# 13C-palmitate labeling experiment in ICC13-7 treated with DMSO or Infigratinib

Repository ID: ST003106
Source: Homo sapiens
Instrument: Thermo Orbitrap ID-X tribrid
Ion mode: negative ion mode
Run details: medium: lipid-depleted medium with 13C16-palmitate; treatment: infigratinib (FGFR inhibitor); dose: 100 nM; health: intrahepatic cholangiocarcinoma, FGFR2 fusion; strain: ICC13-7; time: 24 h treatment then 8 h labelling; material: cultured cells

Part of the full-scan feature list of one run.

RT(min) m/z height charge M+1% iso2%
16.15 140.012 1.4e6 1 0 -
16.15 78.959 8.7e5 - - -
16.16 173.009 4.8e5 1 16 -
16.16 100.986 2.9e5 - - -
16.16 144.975 1.4e5 - - -
16.16 176.019 9.6e4 - - -
16.16 130.023 8.3e4 - - -
16.19 140.012 1.3e6 1 0 -
16.19 76.970 7.1e5 - - -
16.19 112.052 1.2e5 1 5 11
16.20 175.016 3.9e5 - - -
16.20 175.043 3.4e5 1 6 -
16.20 144.975 1.4e5 - - -
16.20 116.929 1.3e5 - - -
16.20 129.019 1.1e5 - - -
16.20 177.023 8.9e4 - - -
16.22 94.981 1.7e6 - - -
16.22 212.075 7.3e5 - - -
16.22 100.986 3.2e5 - - -
16.24 175.043 3.9e5 1 5 -
16.24 173.009 3.9e5 1 18 -
16.24 144.975 1.3e5 - - -
16.28 144.975 1.3e5 - - -
16.30 140.012 1.2e6 - - -
16.34 140.012 1.2e6 - - -
16.34 76.970 7.3e5 - - -
16.34 212.075 6.9e5 - - -
16.34 124.007 1.4e5 - - -
16.34 98.967 1.3e5 - - -
16.34 134.895 9.2e4 - - -
16.35 140.012 1.6e6 - - -
16.35 173.009 2.6e5 - - -
16.38 94.981 1.7e6 - - -
16.39 175.043 4.0e5 - - -
16.39 105.000 3.9e5 - - -
16.39 116.929 1.3e5 - - -
16.39 144.975 1.3e5 - - -
16.41 112.052 1.2e5 - - -
16.41 104.004 8.3e4 - - -
16.43 175.043 2.9e5 - - -
16.45 140.012 1.5e6 1 2 -
16.45 76.970 7.2e5 - - -
16.45 173.009 8.6e4 - - -
16.47 100.986 2.8e5 - - -
16.47 175.016 2.1e5 - - -
16.49 94.981 1.7e6 - - -
16.49 212.075 7.2e5 - - -
16.49 78.959 7.0e5 - - -
16.49 175.043 4.2e5 - - -
16.50 144.975 1.3e5 - - -
16.53 76.970 7.1e5 - - -
16.54 140.012 1.2e6 - - -
16.57 94.981 1.6e6 - - -
16.57 76.970 7.2e5 - - -
16.58 140.012 1.1e6 - - -
16.58 175.043 2.6e5 1 6 5
16.58 173.009 1.3e5 - - -
16.58 144.975 1.2e5 - - -
16.58 116.928 9.3e4 - - -
16.61 212.075 7.6e5 1 0 -
16.61 100.986 3.0e5 - - -
16.62 175.043 4.2e5 1 4 3
16.62 112.052 1.2e5 - - -
16.62 144.975 1.1e5 - - -
16.65 94.981 1.6e6 - - -
16.65 76.970 7.2e5 - - -
16.65 96.970 3.7e5 - - -
16.66 140.012 1.1e6 - - -
16.69 579.027 1.1e5 1 18 5
16.73 78.959 6.2e5 - - -
16.73 175.043 4.4e5 - - -
16.73 89.024 1.6e5 - - -
16.74 140.012 8.9e5 1 2 1
16.74 112.052 1.2e5 - - -
16.77 94.981 1.7e6 - - -
16.77 140.012 9.0e5 1 2 1
16.77 76.970 7.2e5 - - -
16.77 78.959 5.8e5 - - -
16.78 144.975 9.5e4 - - -
16.81 140.012 9.0e5 1 0 -
16.85 175.043 4.4e5 1 5 -
16.85 105.000 3.4e5 - - -
16.85 100.986 3.2e5 - - -
16.87 144.975 8.9e4 - - -
16.89 76.970 7.4e5 - - -
16.89 78.959 5.6e5 - - -
16.91 140.012 6.4e5 - - -
16.94 175.043 4.3e5 - - -
16.94 116.929 1.4e5 - - -
16.95 140.012 8.1e5 - - -
16.98 76.970 7.5e5 - - -
17.03 96.970 4.5e5 - - -
17.03 89.024 1.4e5 - - -
17.04 140.012 5.3e5 - - -
17.04 100.986 3.2e5 - - -
17.04 175.043 1.9e5 1 5 -
17.07 94.981 1.7e6 - - -
17.07 140.012 7.4e5 1 0 1
17.07 78.959 4.9e5 - - -
17.07 175.043 4.4e5 1 2 -
17.07 116.929 1.6e5 - - -
17.08 175.043 1.9e5 1 5 -
17.12 140.012 7.4e5 1 0 -
17.12 95.980 8.5e4 - - -
17.13 175.043 4.4e5 - - -
17.16 212.075 8.3e5 - - -
17.16 76.970 7.4e5 - - -
17.21 175.043 4.7e5 - - -
17.21 105.000 3.3e5 1 1 -
17.22 140.012 7.1e5 1 0 -
17.22 116.929 1.5e5 - - -
17.25 76.970 7.6e5 - - -
17.25 112.052 1.2e5 - - -
17.30 140.012 6.6e5 - - -
17.30 100.986 3.4e5 - - -
17.30 90.971 2.9e5 - - -
17.31 140.012 4.6e5 - - -
17.36 116.929 2.1e5 - - -
17.39 140.012 6.1e5 1 1 -
17.39 78.959 3.9e5 - - -
17.40 112.052 1.3e5 - - -
17.43 76.970 7.6e5 - - -
17.43 175.043 4.5e5 1 6 -
17.43 105.000 3.0e5 - - -
17.45 100.986 1.0e5 - - -
17.49 140.012 5.9e5 - - -
17.49 194.906 1.1e5 - - -
17.49 116.928 9.5e4 - - -
17.53 100.986 3.4e5 - - -
17.53 96.970 3.0e5 - - -
17.54 175.043 4.8e5 - - -
17.54 116.929 3.3e5 - - -
17.54 172.958 9.5e4 - - -
17.57 76.970 7.8e5 - - -
17.57 194.906 1.9e5 - - -
17.57 134.895 1.6e5 - - -
17.57 112.052 1.2e5 - - -
17.59 116.928 1.5e5 - - -
17.62 212.075 8.2e5 1 0 -
17.62 116.929 4.1e5 - - -
17.62 105.000 2.8e5 - - -
17.63 140.012 5.6e5 - - -
17.63 100.986 9.2e4 - - -
17.66 116.929 4.8e5 - - -
17.66 78.959 3.4e5 - - -
17.66 105.000 2.7e5 - - -
17.68 100.986 3.4e5 - - -
17.68 116.928 2.0e5 - - -
17.71 175.043 4.7e5 - - -
17.71 96.970 4.1e5 - - -
17.71 134.895 3.1e5 - - -
17.71 105.000 2.8e5 - - -
17.71 98.967 1.2e5 - - -
17.71 112.052 1.1e5 - - -
17.71 136.892 8.9e4 - - -
17.72 116.929 5.7e5 - - -
17.72 194.906 2.9e5 - - -
17.75 212.075 7.5e5 - - -
17.75 76.970 7.4e5 - - -
17.75 175.043 4.6e5 - - -
17.75 78.959 4.1e5 - - -
17.77 116.929 2.3e5 - - -
17.77 100.986 8.8e4 - - -
17.80 140.012 4.9e5 - - -
17.80 100.986 3.3e5 - - -
17.81 140.012 3.4e5 - - -
17.85 140.012 4.6e5 - - -
17.86 116.929 6.0e5 - - -
17.86 175.043 4.8e5 1 6 -
17.86 194.906 2.9e5 - - -
17.89 76.970 7.4e5 - - -
17.89 140.012 4.5e5 - - -
17.89 112.052 1.1e5 - - -
17.91 116.929 2.2e5 - - -
17.91 175.043 2.0e5 - - -
17.95 116.929 5.1e5 - - -
17.95 140.012 4.4e5 - - -
17.95 100.986 3.7e5 - - -
17.98 76.970 7.8e5 - - -
17.98 90.971 3.1e5 - - -
18.00 140.012 3.2e5 1 0 -
18.00 175.043 2.1e5 - - -
18.00 194.906 1.4e5 - - -
18.00 100.986 1.0e5 - - -
18.03 76.970 8.0e5 - - -
18.03 116.929 4.0e5 - - -
18.04 100.986 3.5e5 - - -
18.04 194.906 2.3e5 - - -
18.04 172.958 1.1e5 - - -
18.07 105.000 2.6e5 - - -
18.12 76.970 7.8e5 - - -
18.12 140.012 4.2e5 1 0 -
18.12 100.986 3.6e5 - - -
18.12 116.929 3.1e5 - - -
18.12 112.052 1.1e5 - - -
18.13 175.043 4.9e5 - - -
18.13 172.958 1.2e5 - - -
18.16 76.970 8.0e5 - - -
18.16 144.975 8.3e4 - - -
18.21 116.929 3.0e5 - - -
18.21 78.959 2.6e5 - - -
18.22 175.043 5.0e5 1 6 3
18.22 140.012 3.7e5 - - -
18.22 172.958 1.4e5 - - -
18.25 212.075 8.2e5 - - -
18.25 76.970 7.9e5 - - -
18.27 140.012 2.8e5 - - -
18.27 175.043 2.2e5 1 13 8
18.27 116.929 1.1e5 - - -
18.27 100.986 1.1e5 - - -
18.30 140.012 3.6e5 - - -
18.31 116.929 2.6e5 - - -
18.34 212.075 8.2e5 - - -
18.34 175.043 5.1e5 1 2 -
18.34 100.986 3.8e5 - - -
18.34 140.012 3.6e5 - - -
18.34 90.971 3.3e5 - - -
18.34 173.104 3.1e5 - - -
18.36 173.105 2.5e5 - - -
18.36 116.928 1.0e5 - - -
18.39 76.970 8.0e5 - - -
18.39 173.104 5.5e5 - - -
18.39 112.052 1.1e5 - - -
18.40 140.012 2.4e5 - - -
18.43 175.043 4.7e5 - - -
18.43 194.906 1.3e5 - - -
18.45 173.104 1.2e6 1 3 -
18.45 140.012 3.3e5 - - -
18.48 76.970 7.9e5 - - -
18.48 131.083 1.6e5 - - -
18.49 100.986 3.5e5 - - -
18.49 140.012 2.3e5 - - -
18.49 175.043 1.9e5 - - -
18.49 195.086 9.1e4 - - -
18.52 173.104 1.5e6 1 0 -
18.52 105.000 2.3e5 - - -
18.52 174.108 9.7e4 - - -
18.54 175.043 5.1e5 - - -
18.54 140.012 3.3e5 - - -
18.57 116.929 2.2e5 - - -
18.58 175.043 2.0e5 - - -
18.58 100.986 1.1e5 - - -
18.61 173.104 1.6e6 1 0 -
18.61 76.970 7.7e5 - - -
18.61 90.971 3.0e5 - - -
18.61 131.083 2.0e5 1 5 1
18.61 134.895 1.1e5 - - -
18.61 98.967 9.2e4 - - -
18.63 175.043 5.0e5 1 2 -
18.63 195.086 1.2e5 1 7 -
18.66 100.986 3.5e5 - - -
18.67 140.012 2.2e5 - - -
18.67 174.108 9.0e4 - - -
18.70 173.104 1.5e6 1 0 -
18.70 212.075 7.9e5 - - -
18.70 140.012 2.7e5 - - -
18.71 175.043 2.0e5 1 6 -
18.71 131.083 1.9e5 - - -
18.74 100.986 3.3e5 - - -
18.79 76.970 7.8e5 - - -
18.79 131.083 1.5e5 - - -
18.79 89.024 1.4e5 - - -
18.80 175.043 5.2e5 - - -
18.80 116.929 2.2e5 - - -
18.80 112.052 9.2e4 - - -
18.83 90.971 3.2e5 - - -
18.83 105.000 2.2e5 - - -
18.83 131.083 1.6e5 - - -
18.85 173.104 1.3e6 - - -
18.88 76.970 7.5e5 - - -
18.88 100.986 3.4e5 - - -
18.88 195.086 1.0e5 - - -
18.89 140.012 2.6e5 - - -
18.89 194.906 1.5e5 - - -
18.92 90.971 3.2e5 - - -
18.94 172.958 9.0e4 - - -
18.97 76.970 7.5e5 - - -
18.97 105.000 2.3e5 1 2 1
18.97 116.929 2.2e5 - - -
18.98 175.043 5.2e5 - - -
18.98 140.012 2.6e5 - - -
19.01 173.104 8.9e5 - - -
19.01 100.986 3.7e5 - - -
19.01 116.929 2.2e5 - - -
19.03 172.958 1.8e5 - - -
19.03 100.986 1.0e5 - - -
19.03 112.052 9.3e4 - - -
19.06 76.970 7.2e5 - - -
19.06 175.043 4.7e5 - - -
19.07 140.012 1.7e5 - - -
19.10 173.104 8.5e5 - - -
19.10 100.986 3.8e5 - - -
19.10 90.971 3.5e5 - - -
19.12 175.043 5.4e5 - - -
19.12 140.012 2.2e5 - - -
19.12 194.906 1.7e5 - - -
19.15 76.970 8.0e5 - - -
19.15 173.104 7.8e5 1 0 -
19.15 172.958 1.9e5 - - -
19.16 100.986 1.1e5 - - -
19.16 172.958 1.0e5 - - -
19.16 116.929 9.5e4 - - -
19.20 194.906 1.8e5 - - -
19.24 90.971 3.2e5 - - -
19.26 173.104 6.6e5 1 3 -
19.26 100.986 4.0e5 - - -
19.26 116.929 2.3e5 - - -
19.26 144.975 8.3e4 - - -
19.29 78.959 1.5e5 - - -
19.29 89.024 1.3e5 - - -
19.30 175.043 5.5e5 1 6 -
19.30 140.012 2.2e5 - - -
19.30 100.986 1.1e5 - - -
19.35 116.928 9.9e4 - - -
19.38 76.970 7.5e5 - - -
19.38 140.012 2.0e5 - - -
19.39 100.986 3.9e5 - - -
19.39 175.043 2.1e5 1 1 -
19.39 172.958 1.9e5 - - -
19.44 173.104 5.3e5 - - -
19.44 116.929 2.6e5 - - -
19.44 194.906 2.0e5 - - -
19.44 140.012 2.0e5 - - -
19.47 76.970 8.0e5 - - -
19.47 90.971 3.5e5 - - -
19.47 105.000 2.1e5 - - -
19.48 175.043 5.3e5 1 6 -
19.48 172.958 1.9e5 - - -
19.48 144.975 8.7e4 - - -
19.51 173.104 4.4e5 - - -
19.51 100.986 4.0e5 - - -
19.51 140.012 1.9e5 - - -
19.53 116.929 2.7e5 - - -
19.53 194.906 1.2e5 - - -
19.53 100.986 1.2e5 - - -
19.56 212.075 8.3e5 - - -
19.56 140.012 1.6e5 - - -
19.57 100.986 4.3e5 - - -
19.57 173.104 2.6e5 - - -
19.57 175.043 2.2e5 1 14 -
19.57 194.906 2.2e5 - - -
19.57 140.012 1.5e5 - - -
19.57 172.958 1.2e5 - - -
19.57 116.928 1.0e5 - - -
19.60 175.043 5.3e5 - - -
19.62 175.043 2.2e5 - - -
19.62 172.958 1.2e5 - - -
19.66 175.043 5.2e5 - - -
19.66 173.104 4.4e5 - - -
19.66 172.958 1.9e5 - - -
19.66 140.012 1.8e5 - - -
19.69 100.986 4.5e5 - - -
19.71 173.104 2.3e5 - - -
19.71 194.906 1.3e5 - - -
19.74 105.000 1.9e5 - - -
19.75 173.104 3.6e5 - - -
19.75 116.929 2.7e5 - - -
19.78 76.970 7.9e5 - - -
19.78 76.970 7.7e5 - - -
19.78 194.906 2.3e5 - - -
19.78 112.052 8.4e4 - - -
19.80 144.975 9.5e4 - - -
19.83 175.043 5.3e5 1 0 3
19.83 172.958 2.0e5 - - -
19.83 105.000 2.0e5 - - -
19.83 95.980 9.2e4 - - -
19.84 140.012 1.6e5 - - -
19.88 90.971 3.3e5 - - -
19.88 112.052 8.7e4 - - -
19.89 144.975 1.0e5 - - -
19.92 175.043 5.3e5 - - -
19.92 173.104 2.8e5 1 0 1
19.93 100.986 4.5e5 - - -
19.93 175.043 2.3e5 - - -
19.97 116.929 2.7e5 - - -
19.98 172.958 1.2e5 - - -
19.98 116.928 1.1e5 - - -
20.01 100.986 4.6e5 - - -
20.03 116.929 2.7e5 - - -
20.03 144.975 1.0e5 - - -
20.06 175.043 4.9e5 1 0 1
20.06 90.971 3.3e5 - - -
20.07 140.012 1.3e5 - - -
20.10 212.075 7.6e5 - - -
20.10 175.043 5.1e5 - - -
20.12 175.043 2.3e5 - - -
20.12 172.958 2.0e5 - - -
20.12 173.104 1.6e5 - - -
20.12 140.012 1.1e5 - - -
20.12 116.929 1.1e5 - - -
20.15 175.043 5.5e5 1 0 -
20.15 116.929 2.7e5 - - -
20.15 112.052 8.7e4 - - -
20.16 100.986 4.9e5 - - -
20.16 194.906 2.2e5 - - -
20.16 144.975 1.1e5 - - -
20.19 116.929 2.5e5 - - -
20.19 173.104 2.4e5 - - -
20.24 175.043 5.3e5 1 0 -
20.24 173.104 2.1e5 - - -
